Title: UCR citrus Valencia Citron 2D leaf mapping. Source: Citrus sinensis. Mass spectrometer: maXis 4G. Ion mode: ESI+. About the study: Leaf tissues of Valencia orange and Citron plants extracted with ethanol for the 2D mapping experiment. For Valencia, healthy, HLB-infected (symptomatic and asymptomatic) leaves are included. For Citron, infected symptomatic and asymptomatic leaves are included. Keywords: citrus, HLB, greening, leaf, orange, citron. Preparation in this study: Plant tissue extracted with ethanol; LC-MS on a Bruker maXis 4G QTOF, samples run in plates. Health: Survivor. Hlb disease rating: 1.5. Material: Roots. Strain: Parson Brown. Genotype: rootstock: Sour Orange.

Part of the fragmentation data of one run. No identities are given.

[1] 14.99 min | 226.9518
[m/z:91.0549; y:46 | m/z:103.0537; y:14 | m/z:105.9360; y:21 | m/z:115.0562; y:30 | m/z:119.0469; y:17 | m/z:128.9488; y:36 | m/z:129.0713; y:29 | m/z:131.0484; y:23 | m/z:160.9721; y:14 | m/z:163.9402; y:42 | m/z:164.9406; y:15 | m/z:168.9293; y:19 | m/z:171.0445; y:14 | m/z:174.9866; y:15 | m/z:181.9499; y:100 | m/z:184.9703; y:27 | m/z:186.9586; y:57 | m/z:187.0388; y:44 | m/z:187.0738; y:24 | m/z:202.9751; y:15 | m/z:204.9660; y:47 | m/z:213.0509; y:35]

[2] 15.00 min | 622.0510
[m/z:209.9745; y:52 | m/z:227.9205; y:59 | m/z:228.9747; y:98 | m/z:287.9471; y:100 | m/z:288.8956; y:48 | m/z:351.9657; y:73 | m/z:366.8945; y:64 | m/z:393.9697; y:86 | m/z:417.6825; y:48 | m/z:433.2274; y:73 | m/z:448.6853; y:55 | m/z:475.9848; y:61 | m/z:477.0074; y:73 | m/z:494.1393; y:61 | m/z:498.2222; y:84 | m/z:523.1971; y:61 | m/z:540.3450; y:59 | m/z:540.7118; y:57 | m/z:557.6983; y:66 | m/z:561.7668; y:48 | m/z:594.0132; y:77 | m/z:598.1951; y:61]

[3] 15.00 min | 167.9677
[m/z:84.9600; y:100 | m/z:85.9459; y:5 | m/z:97.0097; y:7 | m/z:102.9511; y:6 | m/z:102.9713; y:4 | m/z:108.9616; y:7 | m/z:114.9712; y:6 | m/z:120.9773; y:5 | m/z:122.1041; y:10 | m/z:125.0031; y:5 | m/z:130.0096; y:5 | m/z:131.9757; y:6 | m/z:138.9851; y:4 | m/z:140.9527; y:12 | m/z:142.9778; y:4 | m/z:143.9972; y:16 | m/z:145.9721; y:5 | m/z:148.0201; y:12 | m/z:150.0939; y:12 | m/z:160.0140; y:9 | m/z:162.0077; y:14 | m/z:164.9541; y:6]

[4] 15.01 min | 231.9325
[m/z:95.0858; y:9 | m/z:130.0768; y:9 | m/z:156.0618; y:15 | m/z:157.0643; y:10 | m/z:160.0439; y:9 | m/z:169.9272; y:9 | m/z:171.0419; y:9 | m/z:176.9723; y:12 | m/z:181.9188; y:9 | m/z:186.9318; y:9 | m/z:188.0696; y:14 | m/z:188.9550; y:9 | m/z:191.9412; y:9 | m/z:199.9418; y:11 | m/z:203.9390; y:13 | m/z:204.9492; y:16 | m/z:207.1205; y:11 | m/z:208.9425; y:20 | m/z:210.9152; y:9 | m/z:226.9515; y:14 | m/z:230.0899; y:100 | m/z:230.1449; y:9]
